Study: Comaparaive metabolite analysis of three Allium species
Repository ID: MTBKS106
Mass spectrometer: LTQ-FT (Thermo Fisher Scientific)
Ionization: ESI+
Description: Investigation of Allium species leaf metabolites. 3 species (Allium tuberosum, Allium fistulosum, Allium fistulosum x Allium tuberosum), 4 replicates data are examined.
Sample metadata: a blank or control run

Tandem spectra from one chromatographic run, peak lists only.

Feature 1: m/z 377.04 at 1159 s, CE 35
M/Z	Int.
308.95	100
308.08	38

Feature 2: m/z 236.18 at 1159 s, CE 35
M/Z	Int.
166.07	100
86.14	60
87.15	34
151.13	8
221.19	4

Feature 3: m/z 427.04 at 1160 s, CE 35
M/Z	Int.
410.96	100
412.05	34
278.09	19
396.02	12
382.90	12
381.01	9
394.89	8
398.42	7
380.20	7
365.99	6
409.00	6
368.04	6
322.13	5
381.96	4

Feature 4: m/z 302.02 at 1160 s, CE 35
M/Z	Int.
260.82	100
278.82	21
278.17	3
246.01	2

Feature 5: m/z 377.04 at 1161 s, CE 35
M/Z	Int.
309.04	100
307.96	31
360.99	4

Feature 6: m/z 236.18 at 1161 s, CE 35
M/Z	Int.
166.18	100
86.11	59
87.13	30
151.07	9
221.16	3

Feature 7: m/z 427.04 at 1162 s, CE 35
M/Z	Int.
410.98	100
411.97	51
278.16	19
409.16	13
410.06	11
394.90	10
396.21	10
382.28	6
279.20	5
385.92	4
380.22	4
381.04	4
426.98	3
383.18	3

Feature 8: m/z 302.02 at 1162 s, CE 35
M/Z	Int.
260.76	100
278.66	24
246.04	2

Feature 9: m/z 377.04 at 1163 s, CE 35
M/Z	Int.
308.95	100
307.98	37
361.06	3

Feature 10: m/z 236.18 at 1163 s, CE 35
M/Z	Int.
166.12	100
86.13	53
87.12	31
151.02	9
221.09	4

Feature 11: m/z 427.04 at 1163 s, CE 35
M/Z	Int.
411.00	100
411.94	52
278.10	23
383.09	12
410.33	9
380.61	9
408.99	7
396.24	6
365.99	6
395.04	5
419.09	4
382.25	4
355.09	4
339.02	3

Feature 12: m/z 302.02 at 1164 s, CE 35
M/Z	Int.
260.78	100
278.68	26

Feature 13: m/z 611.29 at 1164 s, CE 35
M/Z	Int.
449.25	100
398.22	97
448.24	45
397.18	42
578.31	30
450.23	25
399.18	24
195.19	15
437.26	12
366.20	12
579.35	9
369.25	8
436.22	7
365.17	6

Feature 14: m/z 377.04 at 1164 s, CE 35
M/Z	Int.
308.95	100
307.96	34
361.01	3

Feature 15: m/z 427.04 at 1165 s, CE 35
M/Z	Int.
410.94	100
411.96	29
278.19	11
381.01	6
408.90	6
382.96	5
395.90	4
412.86	4
394.98	4
366.67	3
355.00	3
398.94	3
426.68	2
381.96	2

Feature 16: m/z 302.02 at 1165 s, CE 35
M/Z	Int.
260.81	100
278.69	25
246.01	3

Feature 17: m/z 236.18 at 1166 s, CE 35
M/Z	Int.
166.14	100
86.15	58
87.16	31
151.13	9
221.22	4

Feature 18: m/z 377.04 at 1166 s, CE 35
M/Z	Int.
308.94	100
307.96	33

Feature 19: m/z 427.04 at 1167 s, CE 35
M/Z	Int.
410.87	100
411.86	36
278.11	21
396.13	9
408.88	7
394.85	6
382.67	5
367.29	4
366.11	4
279.09	4
412.87	3
385.93	3
380.97	3
352.03	3

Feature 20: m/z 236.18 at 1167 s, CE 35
M/Z	Int.
166.11	100
86.13	57
87.23	30
151.11	8
221.14	5

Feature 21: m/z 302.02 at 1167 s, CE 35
M/Z	Int.
260.77	100
278.70	28
245.98	2

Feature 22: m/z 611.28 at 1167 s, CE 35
M/Z	Int.
398.27	100
449.26	99
397.26	44
448.20	41
578.24	32
450.27	16
399.26	16
437.16	13
195.08	12
366.29	11
579.28	9
369.24	9
436.14	6
196.09	6

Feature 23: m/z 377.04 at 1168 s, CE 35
M/Z	Int.
309.04	100
308.00	35
360.95	3

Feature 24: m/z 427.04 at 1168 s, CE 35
M/Z	Int.
410.96	100
412.04	30
278.16	9
408.72	6
394.98	6
396.06	4
383.06	3
366.25	3
279.10	3

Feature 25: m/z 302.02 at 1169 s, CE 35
M/Z	Int.
260.79	100
278.88	19
278.22	3
246.04	2

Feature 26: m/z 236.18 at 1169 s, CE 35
M/Z	Int.
166.15	100
86.11	50
87.23	30
151.19	8
221.23	3

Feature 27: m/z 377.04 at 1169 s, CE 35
M/Z	Int.
309.07	100
308.00	35
361.01	3

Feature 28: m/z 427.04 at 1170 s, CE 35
M/Z	Int.
410.99	100
411.94	39
410.38	19
278.09	15
395.11	5
279.18	5
382.89	5
367.69	5
396.20	5
409.02	4
385.19	4
382.03	3
426.96	3
310.08	2

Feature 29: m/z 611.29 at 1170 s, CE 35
M/Z	Int.
398.27	100
449.22	98
448.22	45
397.25	39
578.18	28
450.26	26
399.37	18
437.21	13
366.21	12
369.22	11
195.06	10
579.40	7
436.23	7
368.21	7

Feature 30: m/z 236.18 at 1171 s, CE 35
M/Z	Int.
166.15	100
86.16	53
87.23	32
151.10	8
221.19	5

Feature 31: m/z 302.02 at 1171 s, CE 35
M/Z	Int.
260.83	100
278.65	24
246.04	2

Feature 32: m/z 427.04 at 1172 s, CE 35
M/Z	Int.
410.97	100
411.96	39
410.23	15
278.15	11
408.93	10
394.92	8
396.07	6
383.09	5
385.66	3
279.24	3
367.88	3
295.02	3
381.08	2
419.65	2

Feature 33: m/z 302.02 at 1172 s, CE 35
M/Z	Int.
260.78	100
278.71	32
284.18	5
244.21	3
285.14	2
258.08	2
283.24	2

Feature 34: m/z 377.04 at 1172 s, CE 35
M/Z	Int.
309.00	100
307.97	33
361.07	4

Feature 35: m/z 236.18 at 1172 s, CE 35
M/Z	Int.
166.10	100
86.13	58
87.21	30
151.15	8
221.17	3

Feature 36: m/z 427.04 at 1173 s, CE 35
M/Z	Int.
411.02	100
412.06	50
278.17	23
408.95	14
410.34	13
385.80	8
351.07	7
396.00	7
367.52	7
394.98	6
381.14	6
338.15	5
354.14	4
390.30	4

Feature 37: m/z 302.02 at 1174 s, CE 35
M/Z	Int.
260.74	100
278.66	27

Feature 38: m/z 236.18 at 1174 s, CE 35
M/Z	Int.
166.14	100
86.13	56
87.12	32
151.15	8
221.09	3

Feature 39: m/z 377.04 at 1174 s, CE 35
M/Z	Int.
308.98	100
307.96	30

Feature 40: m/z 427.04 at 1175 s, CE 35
M/Z	Int.
410.95	100
411.97	42
278.08	20
409.24	10
381.10	8
279.07	8
394.96	6
408.61	4
427.11	3
403.36	3
383.02	3
385.32	3
421.91	3
418.98	3

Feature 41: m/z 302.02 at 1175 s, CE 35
M/Z	Int.
260.78	100
278.87	20
278.22	4

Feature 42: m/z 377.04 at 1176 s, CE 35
M/Z	Int.
308.96	100
308.01	35
361.10	3

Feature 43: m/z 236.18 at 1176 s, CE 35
M/Z	Int.
166.08	100
86.14	54
87.14	29
151.15	9
221.10	3

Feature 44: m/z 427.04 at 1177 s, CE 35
M/Z	Int.
410.95	100
412.04	33
278.16	16
409.00	10
394.54	7
395.19	6
396.12	5
308.05	5
335.04	5
382.98	4
279.23	4
408.21	3
381.42	3
354.29	3

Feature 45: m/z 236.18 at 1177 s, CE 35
M/Z	Int.
166.06	100
86.15	59
87.17	31
151.08	10
221.12	3

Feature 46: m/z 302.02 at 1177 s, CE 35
M/Z	Int.
260.81	100
278.84	22
278.21	2
246.06	2

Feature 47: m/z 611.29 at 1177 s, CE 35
M/Z	Int.
449.23	100
398.28	94
397.26	44
448.23	41
578.32	29
450.25	17
399.24	16
195.06	13
437.30	12
366.24	10
369.22	8
436.29	8
579.29	7
196.05	6

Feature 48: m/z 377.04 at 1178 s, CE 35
M/Z	Int.
308.95	100
308.06	41
361.00	2

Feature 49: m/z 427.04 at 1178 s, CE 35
M/Z	Int.
411.01	100
412.13	31
278.15	19
410.27	14
409.01	7
380.96	6
396.23	6
383.03	6
366.73	6
279.20	5
394.86	5
384.02	4
355.05	4
418.75	3

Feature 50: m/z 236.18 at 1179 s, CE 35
M/Z	Int.
166.17	100
86.12	61
87.12	38
151.12	9
221.15	3

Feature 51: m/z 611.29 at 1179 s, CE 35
M/Z	Int.
398.29	100
449.25	92
397.34	46
448.25	42
578.21	31
399.34	19
450.30	19
195.13	12
437.14	12
366.27	11
369.18	11
579.28	8
196.16	7
236.08	6

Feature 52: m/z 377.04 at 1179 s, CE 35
M/Z	Int.
308.98	100
308.00	29
360.90	3

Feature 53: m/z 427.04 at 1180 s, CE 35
M/Z	Int.
410.98	100
411.93	23
278.05	20
380.98	7
382.98	6
366.13	5
396.17	5
409.04	5
279.12	4
426.95	3
395.11	3
384.07	3
351.03	3
385.92	2

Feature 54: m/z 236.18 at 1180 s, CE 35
M/Z	Int.
166.05	100
86.14	51
87.20	27
151.12	9
221.04	3

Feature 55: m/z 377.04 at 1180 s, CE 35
M/Z	Int.
309.02	100
307.99	28

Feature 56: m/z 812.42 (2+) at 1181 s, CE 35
M/Z	Int.
737.21	100
681.04	46
737.97	43
789.12	32
680.17	20
723.26	14
1166.57	13
667.02	10
1165.57	9
802.66	9
1223.54	7
795.06	7
1167.62	6
794.15	6

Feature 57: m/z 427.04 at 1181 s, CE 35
M/Z	Int.
410.97	100
411.97	32
278.11	12
382.92	7
380.79	6
396.08	5
279.15	5
395.02	5
338.16	4
409.19	4
408.51	4
354.10	4
385.68	3
398.65	3

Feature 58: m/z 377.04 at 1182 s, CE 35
M/Z	Int.
308.97	100
308.03	35

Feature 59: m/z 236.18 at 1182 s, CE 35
M/Z	Int.
166.09	100
86.13	59
87.24	30
151.10	9
221.22	4

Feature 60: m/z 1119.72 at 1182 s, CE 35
M/Z	Int.
1036.03	100
620.47	25
1117.87	24
1047.37	5
867.21	5

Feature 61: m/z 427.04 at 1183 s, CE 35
M/Z	Int.
410.95	100
412.02	34
278.16	19
409.13	12
381.02	7
395.00	7
396.24	6
426.99	6
279.06	5
339.31	4
351.05	4
385.91	3
380.12	3
354.97	3

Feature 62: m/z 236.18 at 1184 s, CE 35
M/Z	Int.
166.08	100
86.15	59
87.23	33
151.05	7

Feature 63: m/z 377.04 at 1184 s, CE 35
M/Z	Int.
308.92	100
307.97	30
361.14	2

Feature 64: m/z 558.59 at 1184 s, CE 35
M/Z	Int.
471.72	100
462.20	56
462.85	27
546.85	22
543.84	20
465.75	18
456.43	14
503.14	13
509.27	12
503.78	11
497.86	5
497.00	4
546.07	4
537.90	3

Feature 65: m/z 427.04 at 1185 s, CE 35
M/Z	Int.
410.94	100
412.01	42
278.06	27
409.99	14
396.18	8
383.28	7
381.01	7
382.52	7
368.04	6
394.95	5
409.19	4
279.06	4
413.12	4
384.03	3

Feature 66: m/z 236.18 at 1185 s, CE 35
M/Z	Int.
166.07	100
86.13	57
87.14	31
151.15	7
221.07	4

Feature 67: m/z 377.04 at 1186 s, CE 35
M/Z	Int.
308.96	100
308.08	42
360.98	3

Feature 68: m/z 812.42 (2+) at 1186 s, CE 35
M/Z	Int.
737.54	100
681.03	46
736.78	37
680.24	22
788.88	17
1166.59	17
723.18	13
789.72	11
802.74	10
666.66	10
794.12	10
728.57	9
1165.59	9
738.52	8

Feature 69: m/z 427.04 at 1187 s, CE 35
M/Z	Int.
410.99	100
411.99	41
278.12	23
382.99	12
410.27	12
409.11	10
380.81	9
394.92	7
385.62	5
396.09	5
279.21	5
355.04	4
408.13	4
337.98	3

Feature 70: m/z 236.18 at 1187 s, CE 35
M/Z	Int.
166.08	100
86.12	58
87.12	33
151.09	7
221.17	4

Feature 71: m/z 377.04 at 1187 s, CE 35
M/Z	Int.
308.96	100
308.03	42
360.95	2

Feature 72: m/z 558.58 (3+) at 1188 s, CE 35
M/Z	Int.
471.75	100
462.41	78
546.70	24
503.42	19
543.83	16
456.47	12
465.67	11
509.34	8
547.52	5
583.33	4
497.97	3
707.47	3
466.47	3
706.82	3

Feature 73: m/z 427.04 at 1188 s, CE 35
M/Z	Int.
411.02	100
412.14	46
278.16	28
410.31	19
380.56	9
385.97	8
395.00	8
366.31	8
409.08	7
395.99	7
381.66	6
383.09	5
279.18	5
398.29	4

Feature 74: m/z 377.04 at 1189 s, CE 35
M/Z	Int.
308.95	100
308.07	43

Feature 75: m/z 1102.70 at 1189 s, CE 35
M/Z	Int.
666.37	100
665.33	83
1084.56	48
648.34	38
1044.49	33
647.37	27
486.27	22
485.29	16
608.35	13
339.26	10
1043.89	9
835.29	9
892.46	8
971.50	8

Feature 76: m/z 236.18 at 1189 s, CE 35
M/Z	Int.
166.09	100
86.13	58
87.11	32
151.05	10
221.15	3

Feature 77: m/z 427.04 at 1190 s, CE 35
M/Z	Int.
410.97	100
411.93	31
278.07	15
410.10	9
396.02	7
394.98	7
409.08	6
382.90	6
279.03	6
426.67	4
381.08	4
311.11	3
385.61	3
366.14	2

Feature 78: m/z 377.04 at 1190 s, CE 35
M/Z	Int.
308.95	100
307.92	30
360.99	4

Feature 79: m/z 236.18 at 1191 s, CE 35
M/Z	Int.
166.09	100
86.15	59
87.16	32
151.10	9
221.18	3

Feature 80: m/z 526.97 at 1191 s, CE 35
M/Z	Int.
480.84	100
510.80	79
511.88	53
509.03	52
482.18	34
508.11	26
518.52	22
483.18	20
470.73	20
360.09	17
261.25	15
486.11	13
479.17	13
419.27	12

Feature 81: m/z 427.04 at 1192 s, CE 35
M/Z	Int.
410.95	100
411.90	50
278.11	17
410.31	13
409.03	12
394.96	9
413.01	7
381.03	7
396.10	7
418.46	6
306.82	4
279.14	3
354.00	3
390.09	3

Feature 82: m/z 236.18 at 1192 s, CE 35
M/Z	Int.
166.06	100
86.15	56
87.14	31
151.17	8
221.09	3

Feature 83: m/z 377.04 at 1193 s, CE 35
M/Z	Int.
308.98	100
307.97	36
360.97	4

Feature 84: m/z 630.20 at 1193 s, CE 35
M/Z	Int.
615.99	100
583.80	93
373.03	66
357.09	50
485.00	35
615.32	26
601.18	23
580.75	23
355.10	23
614.08	23
576.88	20
594.26	19
573.80	18
372.07	17

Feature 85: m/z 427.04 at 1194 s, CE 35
M/Z	Int.
410.94	100
411.91	22
278.14	10
395.00	6
380.96	5
409.29	4
396.06	3
382.04	3
383.00	3
354.96	3
379.94	3
365.97	3
368.76	2
413.06	2

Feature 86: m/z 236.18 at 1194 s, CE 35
M/Z	Int.
166.13	100
86.11	61
87.09	31
151.09	8
221.13	5

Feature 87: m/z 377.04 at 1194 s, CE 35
M/Z	Int.
309.01	100
308.13	41
361.08	4

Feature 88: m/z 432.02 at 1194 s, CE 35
M/Z	Int.
415.11	100
416.02	86
400.07	72
398.99	47
414.06	45
413.09	43
396.19	8
422.89	6
417.10	4
385.45	4
336.00	4
417.83	3
367.55	3
283.76	3

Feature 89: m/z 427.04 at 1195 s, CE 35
M/Z	Int.
410.97	100
411.97	27
278.19	15
396.07	7
408.99	6
410.31	5
395.11	5
279.19	4
380.97	3
426.77	3
367.77	2
354.04	2
383.12	2

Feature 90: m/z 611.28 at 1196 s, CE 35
M/Z	Int.
449.24	100
398.30	82
397.33	49
448.24	38
578.24	28
450.22	22
399.36	18
195.08	15
437.15	13
369.26	12
579.30	10
366.27	9
436.22	8
196.15	8

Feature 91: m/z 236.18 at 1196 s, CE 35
M/Z	Int.
166.13	100
86.11	57
87.09	34
151.05	9
221.13	3
